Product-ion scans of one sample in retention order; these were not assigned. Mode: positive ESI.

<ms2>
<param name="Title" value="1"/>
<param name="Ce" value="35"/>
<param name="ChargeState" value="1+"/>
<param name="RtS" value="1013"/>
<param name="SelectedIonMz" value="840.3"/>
<mass_to_charge>630.4 666.5 776.4 794.4 795.6 804.3 805.4 820.5 821.8 822.4 823.4</mass_to_charge>
<RelativeIntensity>15 13 12 26 11 73 42 24 96 999 274</RelativeIntensity>
</ms2>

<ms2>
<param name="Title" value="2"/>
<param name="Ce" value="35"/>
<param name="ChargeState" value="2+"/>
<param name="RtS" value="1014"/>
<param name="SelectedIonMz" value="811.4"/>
<mass_to_charge>251.3 308.3 421.4 439.4 456.3 538.5 555.4 657.6 665.9 666.6 671.2 679.9 680.6 681.5 691.5 722.4 723.1 727.8 736.6 737.5 738.2 788.3 789.3 793.1 793.9 794.5 994.5 995.4 1065.5 1066.5 1164.6 1165.6 1166.6 1221.6 1222.6 1223.4</mass_to_charge>
<RelativeIntensity>15 36 13 14 17 29 14 13 85 134 29 335 323 55 13 100 101 67 999 135 52 210 20 70 40 16 29 15 82 67 186 148 36 99 58 13</RelativeIntensity>
</ms2>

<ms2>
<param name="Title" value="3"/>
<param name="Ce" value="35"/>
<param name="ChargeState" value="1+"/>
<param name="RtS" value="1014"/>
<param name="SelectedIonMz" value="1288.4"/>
<mass_to_charge>399.1 462.3 546.5 654.5 671.3 672.3 673.2 678.3 696.5 754.2 762.2 770.1 798.2 816.2 834.4 899.8 907.8 927.3 946.2 964.0 978.1 996.4 1028.2 1044.2 1075.4 1087.9 1088.6 1108.2 1109.3 1124.3 1126.1 1142.1 1224.1 1241.8 1252.2 1270.2</mass_to_charge>
<RelativeIntensity>13 19 32 216 68 36 19 15 24 16 39 30 18 484 35 21 17 16 59 31 180 22 14 18 50 25 16 999 52 62 59 46 21 19 45 82</RelativeIntensity>
</ms2>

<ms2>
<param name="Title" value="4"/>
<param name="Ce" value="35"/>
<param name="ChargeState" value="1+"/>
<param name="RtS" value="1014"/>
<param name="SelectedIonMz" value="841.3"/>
<mass_to_charge>630.3 775.8 794.3 795.4 804.4 805.6 806.6 822.3 823.4 824.5</mass_to_charge>
<RelativeIntensity>12 10 33 20 45 19 22 999 421 99</RelativeIntensity>
</ms2>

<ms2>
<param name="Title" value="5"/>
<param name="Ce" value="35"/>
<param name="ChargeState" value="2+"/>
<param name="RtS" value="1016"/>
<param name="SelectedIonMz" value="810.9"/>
<mass_to_charge>308.4 456.2 538.3 609.4 666.1 667.1 671.6 679.8 680.5 681.1 682.0 683.4 722.6 723.6 727.5 728.2 736.6 737.6 780.3 788.2 789.1 792.7 793.8 794.7 994.6 995.6 1065.5 1066.4 1067.6 1137.7 1164.6 1165.6 1166.7 1221.7 1222.7 1223.7</mass_to_charge>
<RelativeIntensity>24 19 28 13 185 37 27 334 290 120 23 20 179 19 16 44 999 184 23 150 40 21 68 28 59 19 84 64 24 13 187 100 40 75 55 26</RelativeIntensity>
</ms2>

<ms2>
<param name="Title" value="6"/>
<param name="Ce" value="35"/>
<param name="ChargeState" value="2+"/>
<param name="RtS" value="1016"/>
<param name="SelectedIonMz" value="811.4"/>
<mass_to_charge>308.3 421.4 439.4 456.4 533.5 538.3 609.4 666.1 666.9 671.2 679.8 680.6 681.5 713.6 722.8 723.6 727.8 736.6 737.6 780.4 788.2 789.2 793.2 794.0 994.7 995.6 1065.6 1066.6 1067.5 1164.6 1165.6 1166.6 1181.6 1221.7 1222.7 1223.6</mass_to_charge>
<RelativeIntensity>25 21 19 21 16 21 17 195 44 22 356 333 40 16 158 37 39 999 249 17 208 47 65 79 34 29 92 43 15 192 91 54 14 98 57 21</RelativeIntensity>
</ms2>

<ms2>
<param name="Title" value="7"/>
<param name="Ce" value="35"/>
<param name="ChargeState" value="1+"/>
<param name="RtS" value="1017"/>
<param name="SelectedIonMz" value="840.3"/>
<mass_to_charge>794.3 795.4 804.5 805.5 820.3 822.4 823.5 824.5</mass_to_charge>
<RelativeIntensity>38 19 50 36 16 999 283 18</RelativeIntensity>
</ms2>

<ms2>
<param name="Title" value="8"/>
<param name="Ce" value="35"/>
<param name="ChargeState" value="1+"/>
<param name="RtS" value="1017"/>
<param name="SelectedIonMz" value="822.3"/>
<mass_to_charge>509.3 572.4 591.8 611.2 612.4 613.2 614.4 629.3 630.4 631.4 632.4 647.7 648.4 649.5 665.0 690.0 710.5 732.2 738.8 746.5 760.4 768.2 774.3 775.4 776.4 777.5 778.3 785.4 786.4 787.5 788.6 803.4 804.4 805.4 806.4 812.0</mass_to_charge>
<RelativeIntensity>21 28 18 30 119 94 38 79 228 89 29 36 80 37 21 19 21 23 20 29 26 25 26 63 324 142 21 42 51 17 29 412 999 467 145 17</RelativeIntensity>
</ms2>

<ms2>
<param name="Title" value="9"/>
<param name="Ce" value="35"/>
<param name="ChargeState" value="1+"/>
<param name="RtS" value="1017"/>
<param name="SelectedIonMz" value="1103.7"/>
<mass_to_charge>339.2 340.4 391.0 456.3 457.4 485.5 486.3 488.0 505.3 536.4 607.4 632.4 647.3 648.4 649.4 665.3 666.4 667.6 745.6 834.2 835.4 859.5 861.6 875.4 891.4 892.5 893.4 970.7 971.9 988.6 1043.4 1044.6 1045.6 1083.6 1084.6 1085.8</mass_to_charge>
<RelativeIntensity>35 41 45 20 24 157 137 21 35 46 74 23 166 95 29 999 463 83 52 76 52 29 21 23 36 127 98 51 26 45 445 212 46 262 76 39</RelativeIntensity>
</ms2>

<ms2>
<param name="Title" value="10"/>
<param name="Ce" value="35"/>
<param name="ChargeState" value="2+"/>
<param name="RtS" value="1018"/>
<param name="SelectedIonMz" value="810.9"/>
<mass_to_charge>308.2 396.5 439.3 456.2 538.4 657.6 666.2 667.2 671.3 680.1 681.1 722.4 723.3 727.6 728.4 736.4 737.1 738.1 779.6 780.4 788.1 789.1 792.8 793.6 794.6 994.5 995.7 1065.5 1066.6 1164.6 1165.7 1166.7 1221.6 1222.6 1223.7 1358.8</mass_to_charge>
<RelativeIntensity>45 25 32 38 26 34 337 37 28 868 180 183 123 63 36 999 862 62 29 27 201 85 51 89 36 80 39 158 77 299 213 56 140 107 31 29</RelativeIntensity>
</ms2>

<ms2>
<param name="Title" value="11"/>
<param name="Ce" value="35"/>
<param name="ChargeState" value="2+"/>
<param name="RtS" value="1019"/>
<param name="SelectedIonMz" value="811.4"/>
<mass_to_charge>308.3 538.5 609.4 629.4 665.9 666.6 667.4 679.4 680.1 681.1 682.0 722.7 723.6 727.7 728.5 736.6 737.6 738.6 764.5 780.0 787.9 788.7 793.2 794.1 795.5 994.5 995.4 1065.5 1066.5 1164.5 1165.6 1166.6 1221.6 1222.7 1358.8 1359.7</mass_to_charge>
<RelativeIntensity>24 20 14 15 104 57 29 22 524 106 22 150 25 72 42 999 175 15 13 16 59 95 68 17 15 39 14 94 50 194 91 33 75 52 16 16</RelativeIntensity>
</ms2>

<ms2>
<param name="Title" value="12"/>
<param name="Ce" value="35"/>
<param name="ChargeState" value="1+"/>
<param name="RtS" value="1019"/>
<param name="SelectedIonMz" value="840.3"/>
<mass_to_charge>630.6 694.7 794.3 804.5 805.5 808.8 810.8 820.3 822.3 823.4</mass_to_charge>
<RelativeIntensity>14 12 17 68 16 17 11 19 999 272</RelativeIntensity>
</ms2>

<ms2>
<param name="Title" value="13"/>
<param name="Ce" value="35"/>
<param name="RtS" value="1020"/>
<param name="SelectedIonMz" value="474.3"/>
<mass_to_charge>165.1 220.2 222.2 223.2 236.2 253.2 293.3 310.4 454.4 455.4 456.4 457.3 458.4</mass_to_charge>
<RelativeIntensity>94 16 999 116 76 18 35 18 11 25 80 223 55</RelativeIntensity>
</ms2>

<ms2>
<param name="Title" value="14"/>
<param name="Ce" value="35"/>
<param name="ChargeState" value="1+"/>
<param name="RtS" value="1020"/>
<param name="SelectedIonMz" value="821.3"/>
<mass_to_charge>514.0 542.3 570.4 611.4 612.3 613.4 621.2 629.2 630.3 631.3 632.4 647.5 648.4 649.4 650.4 715.5 732.7 733.3 734.2 746.2 760.4 765.2 767.4 775.3 776.4 777.4 778.5 785.4 786.3 787.3 788.3 803.4 804.3 805.3 806.5 807.5</mass_to_charge>
<RelativeIntensity>22 25 21 67 163 70 24 111 303 70 67 45 140 38 28 24 21 26 44 24 50 23 52 84 312 134 25 102 107 67 43 616 999 445 183 28</RelativeIntensity>
</ms2>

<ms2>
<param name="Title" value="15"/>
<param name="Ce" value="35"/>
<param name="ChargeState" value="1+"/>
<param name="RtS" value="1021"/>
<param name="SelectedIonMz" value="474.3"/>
<mass_to_charge>165.1 222.1 223.2 236.2 237.3 239.2 253.2 293.4 310.4 456.3 457.4 458.4</mass_to_charge>
<RelativeIntensity>105 999 116 93 12 10 29 35 28 69 222 60</RelativeIntensity>
</ms2>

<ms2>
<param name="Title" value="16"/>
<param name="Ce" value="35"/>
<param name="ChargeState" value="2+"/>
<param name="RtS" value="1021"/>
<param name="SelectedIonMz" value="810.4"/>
<mass_to_charge>308.2 396.6 439.4 456.4 657.4 665.9 666.5 667.1 672.1 679.9 680.5 681.5 722.4 723.1 724.1 727.7 736.5 737.1 738.2 779.4 780.6 788.2 789.1 793.2 794.3 994.5 995.5 1065.5 1066.5 1067.7 1164.6 1165.6 1166.6 1221.6 1222.7 1223.6</mass_to_charge>
<RelativeIntensity>41 30 31 34 33 150 123 51 36 604 569 91 161 152 28 79 999 848 61 36 28 362 77 140 101 84 37 134 79 32 292 203 71 144 105 34</RelativeIntensity>
</ms2>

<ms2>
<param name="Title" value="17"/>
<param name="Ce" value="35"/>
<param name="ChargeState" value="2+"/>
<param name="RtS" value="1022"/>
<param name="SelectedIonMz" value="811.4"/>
<mass_to_charge>308.3 421.3 439.1 555.5 626.3 666.1 667.0 671.8 680.1 681.0 682.4 714.2 722.6 723.5 727.7 736.4 737.1 738.1 788.1 788.9 789.6 792.9 793.8 794.8 795.8 994.6 995.6 1065.6 1066.6 1067.6 1164.6 1165.6 1166.5 1221.7 1222.7 1223.7</mass_to_charge>
<RelativeIntensity>57 28 35 32 28 298 98 29 910 215 40 29 342 47 94 999 993 61 271 70 34 60 105 33 26 77 39 172 77 31 355 225 83 170 107 33</RelativeIntensity>
</ms2>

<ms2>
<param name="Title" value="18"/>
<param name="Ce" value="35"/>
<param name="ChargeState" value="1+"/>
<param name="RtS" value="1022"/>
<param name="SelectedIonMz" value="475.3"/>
<mass_to_charge>165.1 166.3 222.1 223.2 236.1 253.2 293.4 310.3 456.3 457.3 458.3 459.3</mass_to_charge>
<RelativeIntensity>97 10 999 138 74 20 34 23 77 213 63 13</RelativeIntensity>
</ms2>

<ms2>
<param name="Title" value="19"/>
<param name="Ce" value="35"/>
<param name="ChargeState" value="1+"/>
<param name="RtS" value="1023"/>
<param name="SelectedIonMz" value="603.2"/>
<mass_to_charge>187.1 233.3 234.3 249.4 250.2 251.2 279.3 297.2 298.2 323.3 324.3 346.1 393.2 394.3 409.2 411.2 412.2 422.9 429.3 497.5 557.1 558.3 568.3 583.3 584.3 585.2 586.3 587.3 592.6</mass_to_charge>
<RelativeIntensity>29 23 27 45 142 85 35 460 84 33 12 10 35 47 18 983 230 11 68 21 69 14 11 26 26 999 332 21 12</RelativeIntensity>
</ms2>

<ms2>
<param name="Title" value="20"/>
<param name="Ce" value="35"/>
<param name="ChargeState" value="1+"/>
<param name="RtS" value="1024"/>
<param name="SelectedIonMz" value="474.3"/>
<mass_to_charge>165.2 222.1 223.1 236.2 253.3 293.3 310.3 456.3 457.3 458.4</mass_to_charge>
<RelativeIntensity>97 999 98 70 23 36 17 59 200 43</RelativeIntensity>
</ms2>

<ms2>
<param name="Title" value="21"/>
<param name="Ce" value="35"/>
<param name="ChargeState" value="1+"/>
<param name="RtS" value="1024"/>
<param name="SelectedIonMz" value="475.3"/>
<mass_to_charge>165.1 222.2 223.2 224.2 236.3 253.3 292.3 293.3 310.3 456.5 457.3 458.3 459.4</mass_to_charge>
<RelativeIntensity>103 999 137 13 79 25 13 33 17 87 226 58 11</RelativeIntensity>
</ms2>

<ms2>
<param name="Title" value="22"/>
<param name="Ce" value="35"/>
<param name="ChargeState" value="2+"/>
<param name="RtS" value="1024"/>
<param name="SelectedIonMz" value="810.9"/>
<mass_to_charge>308.2 421.5 439.3 456.2 538.4 666.1 667.0 671.5 679.9 680.6 681.5 722.4 723.1 727.7 728.7 736.7 737.6 738.5 787.8 788.6 793.1 794.1 794.7 994.6 995.5 1065.5 1066.6 1067.7 1136.9 1164.6 1165.6 1166.7 1221.7 1222.6 1223.7 1359.8</mass_to_charge>
<RelativeIntensity>41 22 26 19 16 133 34 18 374 364 63 103 123 37 25 999 217 20 107 120 54 32 19 59 25 105 36 16 15 198 124 63 120 64 20 16</RelativeIntensity>
</ms2>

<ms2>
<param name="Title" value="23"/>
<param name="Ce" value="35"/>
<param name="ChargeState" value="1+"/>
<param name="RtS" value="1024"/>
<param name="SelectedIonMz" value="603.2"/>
<mass_to_charge>187.2 233.3 234.2 249.2 250.2 251.2 252.3 279.3 297.1 298.3 323.1 324.1 393.3 394.3 409.6 411.2 412.3 429.1 430.4 557.4 558.3 578.0 583.7 585.3 586.3 587.3 592.2</mass_to_charge>
<RelativeIntensity>40 23 12 35 128 114 15 14 420 93 39 14 15 58 17 999 160 55 11 43 17 16 16 880 277 20 15</RelativeIntensity>
</ms2>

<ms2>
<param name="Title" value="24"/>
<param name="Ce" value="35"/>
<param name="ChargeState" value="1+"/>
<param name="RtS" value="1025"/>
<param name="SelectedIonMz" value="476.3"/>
<mass_to_charge>165.1 166.1 222.2 223.2 224.1 236.2 237.1 253.2 293.4 310.3 456.4 457.4 458.3</mass_to_charge>
<RelativeIntensity>97 11 999 177 13 66 11 21 26 16 65 209 71</RelativeIntensity>
</ms2>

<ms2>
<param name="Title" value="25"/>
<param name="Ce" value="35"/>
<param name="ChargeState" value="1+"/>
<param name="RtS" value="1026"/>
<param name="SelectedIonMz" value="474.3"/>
<mass_to_charge>165.2 222.1 223.1 236.2 237.3 253.2 292.3 293.2 310.3 456.4 457.3 458.4</mass_to_charge>
<RelativeIntensity>111 999 97 75 10 22 10 31 21 63 198 54</RelativeIntensity>
</ms2>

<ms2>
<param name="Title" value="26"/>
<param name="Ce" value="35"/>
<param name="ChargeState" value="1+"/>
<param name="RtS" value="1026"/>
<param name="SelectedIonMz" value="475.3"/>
<mass_to_charge>165.2 166.2 222.1 223.2 224.2 236.3 237.2 253.2 293.2 310.3 456.3 457.3 458.3 459.3</mass_to_charge>
<RelativeIntensity>91 11 999 131 11 86 14 19 33 27 69 211 64 14</RelativeIntensity>
</ms2>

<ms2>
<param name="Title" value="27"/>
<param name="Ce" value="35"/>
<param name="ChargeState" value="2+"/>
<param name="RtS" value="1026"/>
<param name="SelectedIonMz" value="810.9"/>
<mass_to_charge>308.3 407.5 421.3 439.2 456.3 657.8 664.4 665.9 666.6 671.3 680.1 680.9 681.6 722.6 723.4 724.1 727.7 728.5 736.6 737.6 788.2 789.0 792.8 793.6 794.5 994.5 995.5 1065.6 1066.6 1067.6 1164.6 1165.6 1166.7 1221.7 1222.7 1223.7</mass_to_charge>
<RelativeIntensity>35 17 18 21 18 21 17 117 113 26 688 90 48 148 65 18 77 28 999 213 158 19 30 94 15 38 21 95 58 32 206 112 34 80 91 51</RelativeIntensity>
</ms2>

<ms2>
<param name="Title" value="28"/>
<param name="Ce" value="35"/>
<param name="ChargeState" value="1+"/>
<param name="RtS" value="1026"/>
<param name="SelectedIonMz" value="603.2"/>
<mass_to_charge>187.2 232.3 233.2 234.3 249.1 250.1 251.3 261.3 269.2 279.1 295.2 297.1 298.2 323.1 324.3 338.1 339.3 340.5 341.2 394.3 395.2 411.2 412.3 429.2 430.3 497.1 541.4 550.3 557.3 558.3 568.2 585.3 586.4 587.3</mass_to_charge>
<RelativeIntensity>19 12 28 24 35 118 57 10 12 15 14 427 110 117 31 13 11 12 36 49 11 793 193 75 22 13 19 12 92 36 15 999 341 33</RelativeIntensity>
</ms2>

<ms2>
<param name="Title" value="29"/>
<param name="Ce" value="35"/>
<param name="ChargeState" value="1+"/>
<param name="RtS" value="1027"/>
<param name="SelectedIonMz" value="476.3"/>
<mass_to_charge>165.1 166.2 222.2 223.2 224.3 236.2 237.2 253.2 292.4 293.3 310.4 456.3 457.3 458.4 459.4</mass_to_charge>
<RelativeIntensity>87 13 999 191 18 78 16 27 11 24 26 57 217 80 18</RelativeIntensity>
</ms2>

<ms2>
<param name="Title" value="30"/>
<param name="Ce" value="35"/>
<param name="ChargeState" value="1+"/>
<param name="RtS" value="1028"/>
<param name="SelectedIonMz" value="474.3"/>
<mass_to_charge>165.2 166.2 222.1 223.2 236.2 253.3 293.3 310.4 456.4 457.3 458.4</mass_to_charge>
<RelativeIntensity>99 18 999 116 75 28 33 26 80 197 50</RelativeIntensity>
</ms2>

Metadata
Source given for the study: Solanum melongena
Mass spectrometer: LTQ-FT (Thermo Fisher Scientific)
Sample: tissue: fruit; organism: Solanum melongena; cultivar: Senryounigou
Project: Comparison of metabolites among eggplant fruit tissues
